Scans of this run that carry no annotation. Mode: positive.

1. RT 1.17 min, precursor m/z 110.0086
	56.9650, 822
	61.0074, 740
	70.0126, 999
	70.9802, 47
	72.9371, 90
	77.9986, 64
	79.0177, 392
	86.0255, 31
	87.0037, 47
	88.0040, 48

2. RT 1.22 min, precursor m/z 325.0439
	85.0281, 107
	98.9752, 358
	110.9752, 232
	112.9908, 109
	158.9964, 500
	170.9961, 999
	173.0124, 101
	189.0070, 59
	191.0393, 32
	201.0079, 45
	219.0200, 34
	219.0542, 34
	232.1580, 25
	235.0111, 27
	237.0282, 27
	280.9452, 26
	283.8955, 37
	296.2758, 29
	296.7447, 28

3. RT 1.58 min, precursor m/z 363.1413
	60.0557, 215
	69.0082, 41
	79.9928, 41
	86.0348, 999
	116.9632, 203
	170.9734, 76
	183.1189, 53
	188.9475, 55
	190.8456, 43
	206.9589, 237
	232.9742, 90
	260.1021, 732
	260.9699, 58
	278.1134, 580
	304.0923, 455
	345.7156, 55

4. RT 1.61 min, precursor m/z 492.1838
	60.0558, 275
	61.0779, 30
	69.0332, 28
	79.8976, 35
	84.9123, 28
	86.0347, 400
	97.0283, 45
	110.9462, 31
	129.0534, 31
	130.8632, 31
	158.1807, 34
	195.0127, 31
	260.1028, 999
	261.1058, 62
	278.1134, 127
	286.0822, 316
	329.8144, 31
	399.0513, 35
	407.1562, 42

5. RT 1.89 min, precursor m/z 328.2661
	72.9367, 63
	75.0261, 881
	90.9473, 44
	98.9841, 999
	113.9634, 554
	114.9477, 54
	117.0726, 78
	130.9789, 173
	132.9582, 197
	140.9630, 94
	155.9746, 148
	156.9588, 75
	158.9740, 245
	174.9690, 216
	181.9897, 729
	183.9694, 184
	184.9537, 162
	189.0583, 94
	190.0624, 38
	197.9849, 392
	202.9635, 173
	214.0816, 41
	245.2952, 41
	246.9547, 45
	269.9475, 45
	286.2191, 175
	290.1828, 42
	290.7629, 43

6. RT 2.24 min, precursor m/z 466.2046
	90.9620, 28
	193.9506, 29
	203.8408, 31
	216.1131, 999
	217.1159, 35
	234.1236, 740
	235.1263, 41
	260.1039, 72
	304.0705, 32
	313.7864, 38
	363.1648, 570
	446.1384, 38

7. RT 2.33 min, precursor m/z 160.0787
	56.9425, 88
	72.9371, 120
	74.0420, 38
	74.9526, 21
	75.0260, 189
	92.0525, 149
	95.0855, 22
	97.9687, 247
	101.0598, 34
	101.9498, 32
	113.9636, 999
	114.9654, 23
	117.0704, 26
	118.0317, 261
	127.9791, 65
	133.0649, 110
	136.0425, 40
	141.9584, 126

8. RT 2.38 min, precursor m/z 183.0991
	56.9424, 53
	72.9370, 103
	95.0489, 32
	97.9686, 358
	98.9840, 38
	101.9496, 28
	105.0334, 27
	113.9635, 999
	114.9654, 24
	123.0438, 25
	127.9791, 75
	131.9741, 20
	141.9584, 497
	155.0697, 24
	183.0989, 115

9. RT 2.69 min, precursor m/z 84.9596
	56.9648, 999
	67.0168, 223
	67.0541, 403
	78.9436, 196
	84.9596, 333

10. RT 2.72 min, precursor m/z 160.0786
	56.9424, 75
	72.9370, 121
	74.0419, 21
	75.0260, 116
	92.0524, 106
	97.9686, 233
	113.9635, 999
	114.9647, 27
	117.0692, 22
	118.0316, 169
	127.9792, 67
	133.0646, 69
	136.0420, 33
	141.9584, 111

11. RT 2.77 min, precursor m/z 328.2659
	75.0260, 799
	80.0870, 34
	89.0413, 32
	93.0366, 36
	98.9841, 999
	117.0728, 188
	121.0277, 37
	246.8638, 58
	253.9622, 37
	286.2182, 148

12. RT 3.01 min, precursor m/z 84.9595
	56.9649, 999
	65.0385, 424
	67.0542, 845
	84.9593, 571

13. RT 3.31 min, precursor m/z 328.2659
	66.0447, 27
	75.0260, 817
	93.0365, 53
	98.9840, 999
	117.0730, 65
	121.0283, 46
	126.0215, 32
	142.9241, 39
	246.8618, 51
	270.0245, 33
	286.2205, 126

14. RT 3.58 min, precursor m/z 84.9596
	56.9647, 999
	65.0386, 194
	67.0163, 257
	67.0541, 406
	84.9595, 372

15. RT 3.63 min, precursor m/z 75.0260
	56.0495, 187
	56.9649, 999
	57.0336, 328
	58.0289, 230
	75.0260, 837

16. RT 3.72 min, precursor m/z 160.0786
	56.9425, 75
	72.9371, 147
	74.0421, 26
	75.0260, 137
	90.9475, 20
	92.0525, 109
	95.0854, 43
	97.9687, 299
	101.0595, 22
	113.9636, 999
	114.9658, 31
	118.0318, 201
	123.0802, 21
	127.9793, 63
	131.9744, 21
	133.0647, 72
	136.0424, 30
	141.9585, 124

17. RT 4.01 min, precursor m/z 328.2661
	52.9693, 26
	75.0260, 820
	98.9840, 999
	103.9478, 34
	117.0730, 46
	134.9830, 30
	204.1791, 35
	218.8666, 40
	246.8618, 53
	286.2195, 143
	326.0922, 39

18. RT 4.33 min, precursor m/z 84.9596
	56.9649, 999
	67.0166, 331
	67.0541, 857
	70.9800, 190
	84.9596, 294

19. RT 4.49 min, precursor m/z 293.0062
	98.9611, 40
	115.0391, 26
	129.0181, 24
	137.0233, 39
	156.9789, 25
	157.0491, 204
	157.0838, 26
	166.9630, 43
	177.9012, 21
	184.9738, 678
	192.9802, 47
	194.9700, 290
	198.9529, 192
	198.9902, 40
	205.9899, 45
	206.9931, 119
	207.9897, 999
	210.9914, 170
	225.0042, 22
	226.0004, 194
	229.0022, 107

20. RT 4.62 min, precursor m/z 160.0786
	56.9424, 85
	72.9370, 138
	74.0419, 29
	75.0260, 166
	92.0524, 129
	95.0855, 27
	97.9686, 264
	113.9635, 999
	114.9645, 28
	118.0317, 260
	127.9792, 68
	133.0646, 108
	136.0423, 36
	141.9585, 110

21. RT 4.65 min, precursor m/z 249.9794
	118.0776, 290
	120.0569, 43
	133.0643, 23
	133.1013, 22
	149.0231, 72
	150.0674, 22
	160.1246, 55
	161.0959, 999
	162.0996, 172
	176.1194, 52

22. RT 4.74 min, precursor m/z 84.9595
	51.0219, 347
	51.0271, 306
	56.9649, 999
	65.0386, 557
	67.0165, 600
	67.0542, 865
	80.0584, 374
	84.9595, 653

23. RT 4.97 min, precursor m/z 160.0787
	56.9425, 72
	72.9370, 137
	74.0419, 26
	75.0260, 162
	92.0525, 119
	97.9686, 255
	113.9635, 999
	114.9660, 33
	118.0317, 244
	127.9792, 66
	131.0493, 21
	131.9736, 25
	133.0645, 93
	136.0422, 49
	141.9585, 112

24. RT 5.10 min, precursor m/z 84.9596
	56.9648, 867
	67.0165, 591
	67.0541, 999

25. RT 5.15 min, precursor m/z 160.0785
	56.9424, 90
	72.9370, 164
	74.0420, 31
	75.0259, 166
	90.9474, 23
	92.0524, 116
	95.0854, 22
	97.9686, 290
	113.9635, 999
	114.9654, 24
	117.0695, 28
	118.0316, 245
	127.9789, 67
	131.9740, 21
	133.0645, 82
	136.0421, 40
	137.0593, 53
	141.9584, 133

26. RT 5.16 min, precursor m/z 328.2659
	69.9536, 35
	75.0260, 732
	76.0298, 35
	90.9677, 37
	93.0365, 54
	93.0754, 38
	98.9840, 999
	105.0333, 92
	117.0727, 85
	129.9976, 41
	147.8235, 46
	190.8727, 54
	191.9556, 42
	246.8612, 64
	286.2205, 173

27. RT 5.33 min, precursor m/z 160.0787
	56.9424, 74
	72.9370, 150
	74.0420, 25
	75.0260, 136
	92.0525, 101
	97.9686, 213
	113.9635, 999
	114.9649, 29
	118.0317, 204
	127.9791, 60
	133.0645, 66
	136.0425, 37
	141.9584, 135

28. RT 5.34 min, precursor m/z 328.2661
	75.0260, 681
	76.0254, 29
	93.0367, 39
	98.9841, 999
	105.0333, 146
	113.0975, 30
	117.0732, 47
	199.0387, 31
	225.0061, 50
	246.8618, 143
	286.2195, 49

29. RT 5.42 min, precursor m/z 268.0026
	77.9352, 63
	98.9841, 508
	139.0386, 74
	177.0907, 496
	195.1015, 999
	209.9614, 151

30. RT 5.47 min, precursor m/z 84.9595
	56.9649, 999
	67.0165, 290
	67.0542, 370
	77.9655, 183
	84.9596, 286

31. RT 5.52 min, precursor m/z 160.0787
	56.9424, 80
	72.9370, 145
	74.0418, 28
	75.0260, 145
	92.0524, 111
	97.9686, 256
	107.0067, 25
	113.9635, 999
	114.9657, 29
	116.0123, 35
	117.0697, 20
	118.0317, 199
	127.9793, 53
	133.0645, 61
	136.0423, 33
	137.0232, 21
	138.0317, 24
	141.9585, 115

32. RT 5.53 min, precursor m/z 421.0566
	54.0302, 60
	62.8960, 57
	75.0258, 161
	96.0972, 62
	137.0597, 999
	149.0447, 125
	152.0076, 73
	181.0495, 80
	192.9945, 157
	236.9852, 89
	245.8115, 65
	253.0849, 110
	297.1641, 82
	359.7770, 75

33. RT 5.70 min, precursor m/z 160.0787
	56.9424, 80
	72.9370, 135
	74.0419, 30
	75.0260, 159
	90.9474, 21
	92.0525, 124
	97.9686, 220
	113.9635, 999
	114.9645, 22
	118.0317, 228
	127.9792, 55
	131.9742, 22
	133.0647, 78
	136.0423, 37
	141.9585, 111

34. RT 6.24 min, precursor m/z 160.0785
	56.9424, 83
	69.0698, 21
	72.9370, 143
	74.0419, 38
	75.0260, 203
	92.0525, 153
	95.0852, 26
	97.0646, 21
	97.9686, 251
	113.9635, 999
	114.9655, 22
	117.0703, 22
	118.0317, 309
	127.9791, 56
	131.0491, 22
	131.9740, 29
	133.0647, 73
	136.0421, 53
	141.9584, 114

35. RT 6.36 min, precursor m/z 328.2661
	75.0260, 720
	98.9840, 999
	99.0345, 30
	117.0726, 67
	123.0440, 136
	146.8192, 27
	246.8639, 39
	286.2194, 57

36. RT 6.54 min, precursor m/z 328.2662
	52.9979, 25
	75.0259, 640
	98.9840, 999
	117.0728, 50
	123.0440, 322
	156.0697, 44
	246.8622, 145
	286.2195, 60
	304.2299, 53

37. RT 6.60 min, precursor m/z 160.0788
	56.9425, 77
	72.9370, 128
	74.0419, 39
	75.0260, 220
	92.0525, 159
	97.9687, 239
	101.0593, 22
	113.9635, 999
	114.9654, 21
	117.0707, 25
	118.0317, 330
	127.9790, 80
	133.0647, 83
	136.0422, 50
	141.9586, 111

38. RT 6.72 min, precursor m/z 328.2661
	75.0260, 740
	98.9841, 999
	114.9912, 47
	117.0729, 129
	123.0443, 296
	218.8675, 76
	246.8612, 116
	264.8742, 37
	286.2195, 60

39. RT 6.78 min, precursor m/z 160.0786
	56.9424, 91
	72.9370, 145
	74.0419, 73
	75.0260, 333
	90.9473, 21
	92.0524, 276
	93.0364, 36
	95.0853, 25
	97.9686, 276
	101.0593, 25
	113.9635, 999
	114.9651, 24
	117.0703, 29
	117.9593, 25
	118.0316, 578
	127.9790, 76
	131.0486, 23
	131.9738, 30
	133.0646, 119
	136.0424, 100
	141.9583, 130
	160.0785, 21

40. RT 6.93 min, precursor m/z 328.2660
	58.0809, 34
	75.0259, 890
	79.9922, 29
	93.0366, 47
	98.9840, 999
	105.0336, 74
	117.0732, 147
	123.0441, 51
	188.2167, 42
	233.0328, 36
	246.8625, 90
	286.2193, 84

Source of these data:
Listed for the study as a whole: Aspergillaceae sp., Meruliaceae sp.
Instrument: Q Exactive Plus
Study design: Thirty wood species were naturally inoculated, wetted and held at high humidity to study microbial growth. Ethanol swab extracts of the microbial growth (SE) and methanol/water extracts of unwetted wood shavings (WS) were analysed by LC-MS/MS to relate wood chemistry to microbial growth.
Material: unwetted wood shavings
Extract: 50/50 methanol/water
Study: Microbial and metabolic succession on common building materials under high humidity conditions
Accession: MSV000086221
